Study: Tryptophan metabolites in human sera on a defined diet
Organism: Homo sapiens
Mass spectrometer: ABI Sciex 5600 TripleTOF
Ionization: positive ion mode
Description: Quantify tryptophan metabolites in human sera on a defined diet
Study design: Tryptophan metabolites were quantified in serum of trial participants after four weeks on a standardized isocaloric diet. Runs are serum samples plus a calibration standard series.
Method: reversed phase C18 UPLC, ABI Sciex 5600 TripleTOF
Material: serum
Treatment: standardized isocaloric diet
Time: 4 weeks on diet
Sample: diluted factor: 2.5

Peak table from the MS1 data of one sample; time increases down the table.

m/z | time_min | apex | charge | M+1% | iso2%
155.122 | 4.60 | 3.3e2 | - | - | -
119.097 | 4.60 | 1.5e2 | - | - | -
85.001 | 4.60 | 8.1e1 | - | - | -
198.132 | 4.60 | 7.0e1 | - | - | -
177.110 | 4.68 | 6.6e2 | - | - | -
72.942 | 4.68 | 3.7e2 | - | - | -
155.099 | 4.68 | 2.6e2 | - | - | -
69.998 | 4.68 | 2.4e2 | - | - | -
193.104 | 4.68 | 1.5e2 | - | - | -
142.100 | 4.68 | 1.3e2 | - | - | -
97.073 | 4.68 | 1.2e2 | - | - | -
74.065 | 4.68 | 9.2e1 | - | - | -
79.005 | 4.68 | 8.9e1 | - | - | -
128.963 | 4.72 | 5.8e2 | - | - | -
236.967 | 4.72 | 5.3e2 | - | - | -
195.120 | 4.72 | 5.1e2 | - | - | -
175.138 | 4.72 | 3.8e2 | - | - | -
199.190 | 4.72 | 3.1e2 | - | - | -
128.079 | 4.72 | 2.8e2 | - | - | -
101.971 | 4.72 | 2.8e2 | - | - | -
144.079 | 4.72 | 2.7e2 | - | - | -
234.009 | 4.72 | 2.7e2 | - | - | -
113.118 | 4.72 | 2.3e2 | - | - | -
161.030 | 4.72 | 2.3e2 | - | - | -
107.095 | 4.72 | 2.2e2 | - | - | -
145.063 | 4.72 | 2.1e2 | - | - | -
125.071 | 4.72 | 2.0e2 | - | - | -
153.142 | 4.72 | 1.9e2 | - | - | -
141.085 | 4.72 | 1.8e2 | - | - | -
223.090 | 4.72 | 1.7e2 | - | - | -
165.109 | 4.72 | 1.7e2 | - | - | -
196.907 | 4.72 | 1.6e2 | - | - | -
172.116 | 4.72 | 1.6e2 | - | - | -
149.074 | 4.72 | 1.6e2 | - | - | -
119.967 | 4.72 | 1.2e2 | - | - | -
100.941 | 4.72 | 1.1e2 | - | - | -
184.905 | 4.72 | 9.9e1 | - | - | -
91.512 | 4.72 | 9.7e1 | - | - | -
108.053 | 4.72 | 9.5e1 | - | - | -
253.985 | 4.72 | 9.3e1 | - | - | -
102.064 | 4.72 | 7.3e1 | - | - | -
122.092 | 4.72 | 7.2e1 | - | - | -
98.970 | 4.76 | 1.0e3 | - | - | -
55.937 | 4.76 | 4.2e2 | - | - | -
84.003 | 4.76 | 1.8e2 | - | - | -
181.104 | 4.76 | 7.6e1 | - | - | -
115.974 | 4.79 | 8.9e2 | - | - | -
349.225 | 4.79 | 8.2e2 | - | - | -
219.199 | 4.79 | 8.1e2 | - | - | -
123.067 | 4.79 | 8.1e2 | - | - | -
203.075 | 4.79 | 5.9e2 | - | - | -
126.976 | 4.79 | 5.8e2 | - | - | -
288.063 | 4.79 | 5.6e2 | - | - | -
156.982 | 4.79 | 5.2e2 | - | - | -
85.036 | 4.79 | 3.7e2 | - | - | -
172.997 | 4.79 | 3.2e2 | - | - | -
207.088 | 4.79 | 3.2e2 | - | - | -
171.164 | 4.79 | 3.0e2 | - | - | -
171.015 | 4.79 | 2.4e2 | - | - | -
129.982 | 4.79 | 2.2e2 | - | - | -
158.134 | 4.79 | 2.1e2 | - | - | -
208.123 | 4.79 | 2.1e2 | - | - | -
186.134 | 4.79 | 2.0e2 | - | - | -
147.127 | 4.79 | 1.9e2 | - | - | -
196.935 | 4.79 | 1.5e2 | - | - | -
152.087 | 4.79 | 1.5e2 | - | - | -
94.073 | 4.79 | 1.4e2 | - | - | -
189.142 | 4.79 | 1.0e2 | - | - | -
117.970 | 4.83 | 3.5e2 | - | - | -
144.116 | 4.83 | 3.0e2 | - | - | -
186.976 | 4.87 | 9.7e2 | - | - | -
114.982 | 4.87 | 6.3e2 | - | - | -
208.967 | 4.87 | 6.2e2 | - | - | -
177.110 | 4.87 | 5.8e2 | - | - | -
241.281 | 4.87 | 4.5e2 | - | - | -
225.143 | 4.87 | 4.1e2 | - | - | -
223.179 | 4.87 | 4.0e2 | - | - | -
128.982 | 4.87 | 3.8e2 | - | - | -
140.106 | 4.87 | 3.6e2 | - | - | -
225.284 | 4.87 | 3.5e2 | - | - | -
358.245 | 4.87 | 3.4e2 | - | - | -
239.116 | 4.87 | 3.4e2 | - | - | -
127.051 | 4.87 | 3.0e2 | - | - | -
167.934 | 4.87 | 2.9e2 | - | - | -
115.951 | 4.87 | 2.9e2 | - | - | -
225.983 | 4.87 | 2.8e2 | - | - | -
367.347 | 4.87 | 2.8e2 | - | - | -
90.954 | 4.87 | 2.7e2 | - | - | -
220.205 | 4.87 | 2.7e2 | - | - | -
237.966 | 4.87 | 2.7e2 | - | - | -
271.295 | 4.87 | 2.5e2 | - | - | -
221.140 | 4.87 | 2.5e2 | - | - | -
175.996 | 4.87 | 2.5e2 | - | - | -
107.960 | 4.87 | 2.4e2 | - | - | -
211.122 | 4.87 | 2.4e2 | - | - | -
223.125 | 4.87 | 2.4e2 | - | - | -
153.071 | 4.87 | 2.3e2 | - | - | -
371.148 | 4.87 | 2.3e2 | - | - | -
371.360 | 4.87 | 2.3e2 | - | - | -
384.349 | 4.87 | 2.2e2 | - | - | -
108.971 | 4.87 | 2.2e2 | - | - | -
293.887 | 4.87 | 2.2e2 | - | - | -
355.115 | 4.87 | 2.1e2 | - | - | -
215.999 | 4.87 | 2.1e2 | - | - | -
121.075 | 4.87 | 1.8e2 | - | - | -
163.092 | 4.87 | 1.7e2 | - | - | -
155.086 | 4.87 | 1.7e2 | - | - | -
191.955 | 4.87 | 1.6e2 | - | - | -
116.983 | 4.87 | 1.6e2 | - | - | -
154.102 | 4.87 | 1.6e2 | - | - | -
96.053 | 4.87 | 1.6e2 | - | - | -
182.980 | 4.87 | 1.5e2 | - | - | -
124.049 | 4.87 | 1.5e2 | - | - | -
200.095 | 4.87 | 1.5e2 | - | - | -
259.146 | 4.87 | 1.5e2 | - | - | -
111.971 | 4.87 | 1.4e2 | - | - | -
97.962 | 4.87 | 1.4e2 | - | - | -
133.943 | 4.87 | 1.4e2 | - | - | -
167.124 | 4.87 | 1.4e2 | - | - | -
158.019 | 4.87 | 1.3e2 | - | - | -
273.202 | 4.87 | 1.2e2 | - | - | -
125.998 | 4.87 | 1.2e2 | - | - | -
172.009 | 4.87 | 1.2e2 | - | - | -
163.129 | 4.87 | 1.2e2 | - | - | -
151.053 | 4.87 | 1.1e2 | - | - | -
148.992 | 4.87 | 1.1e2 | - | - | -
195.141 | 4.87 | 1.1e2 | - | - | -
290.895 | 4.87 | 1.0e2 | - | - | -
181.140 | 4.87 | 1.0e2 | - | - | -
113.142 | 4.87 | 9.6e1 | - | - | -
132.016 | 4.87 | 8.7e1 | - | - | -
257.279 | 4.87 | 7.3e1 | - | - | -
130.062 | 4.91 | 7.3e2 | - | - | -
213.134 | 4.91 | 1.7e2 | - | - | -
181.951 | 4.91 | 8.3e1 | - | - | -
131.963 | 4.91 | 6.9e1 | - | - | -
123.092 | 4.99 | 8.3e2 | - | - | -
151.091 | 4.99 | 7.9e2 | - | - | -
258.051 | 4.99 | 6.4e2 | - | - | -
172.152 | 4.99 | 1.2e2 | - | - | -
165.081 | 4.99 | 9.9e1 | - | - | -
125.108 | 4.99 | 8.1e1 | - | - | -
139.088 | 5.02 | 2.9e2 | - | - | -
111.054 | 5.10 | 6.6e2 | - | - | -
129.067 | 5.10 | 6.3e2 | - | - | -
101.068 | 5.10 | 6.2e2 | - | - | -
83.055 | 5.10 | 3.0e2 | - | - | -
211.119 | 5.10 | 1.6e2 | - | - | -
133.114 | 5.10 | 1.2e2 | - | - | -
185.008 | 5.10 | 1.1e2 | - | - | -
270.311 | 5.10 | 8.8e1 | - | - | -
253.210 | 5.10 | 7.7e1 | - | - | -
114.101 | 5.14 | 4.7e2 | - | - | -
166.103 | 5.14 | 4.4e2 | - | - | -
215.150 | 5.14 | 4.3e2 | - | - | -
205.109 | 5.14 | 3.1e2 | - | - | -
341.136 | 5.14 | 1.5e2 | - | - | -
163.093 | 5.14 | 1.5e2 | - | - | -
55.014 | 5.14 | 1.2e2 | - | - | -
112.086 | 5.14 | 1.1e2 | - | - | -
221.183 | 5.14 | 9.5e1 | - | - | -
239.265 | 5.14 | 8.3e1 | - | - | -
159.061 | 5.14 | 8.1e1 | - | - | -
268.137 | 5.14 | 7.9e1 | - | - | -
81.943 | 5.14 | 7.7e1 | - | - | -
167.104 | 5.18 | 3.7e2 | - | - | -
243.157 | 5.22 | 4.2e2 | - | - | -
303.920 | 5.22 | 1.2e2 | - | - | -
147.130 | 5.22 | 1.0e2 | - | - | -
174.131 | 5.22 | 7.6e1 | - | - | -
196.933 | 5.22 | 6.9e1 | - | - | -
300.181 | 5.25 | 1.5e2 | - | - | -
212.907 | 5.25 | 1.0e2 | - | - | -
153.072 | 5.25 | 9.9e1 | - | - | -
287.180 | 5.25 | 9.4e1 | - | - | -
265.136 | 5.25 | 8.7e1 | - | - | -
116.985 | 5.25 | 7.7e1 | - | - | -
216.152 | 5.25 | 7.7e1 | - | - | -
225.140 | 5.29 | 5.8e2 | - | - | -
137.109 | 5.29 | 3.3e2 | - | - | -
314.082 | 5.29 | 3.2e2 | - | - | -
119.097 | 5.29 | 2.4e2 | - | - | -
167.088 | 5.29 | 2.2e2 | - | - | -
165.107 | 5.29 | 2.1e2 | - | - | -
241.914 | 5.29 | 7.3e1 | - | - | -
209.965 | 5.33 | 1.0e2 | - | - | -
141.105 | 5.41 | 8.3e2 | - | - | -
289.198 | 5.41 | 7.2e2 | - | - | -
95.093 | 5.41 | 7.2e2 | - | - | -
225.070 | 5.41 | 3.9e2 | - | - | -
240.036 | 5.41 | 3.5e2 | - | - | -
170.108 | 5.41 | 3.5e2 | - | - | -
259.050 | 5.41 | 3.3e2 | - | - | -
283.150 | 5.41 | 3.2e2 | - | - | -
105.079 | 5.41 | 3.1e2 | - | - | -
145.064 | 5.41 | 2.6e2 | - | - | -
267.212 | 5.41 | 2.5e2 | - | - | -
81.076 | 5.41 | 1.9e2 | - | - | -
372.148 | 5.41 | 1.6e2 | - | - | -
132.114 | 5.41 | 1.4e2 | - | - | -
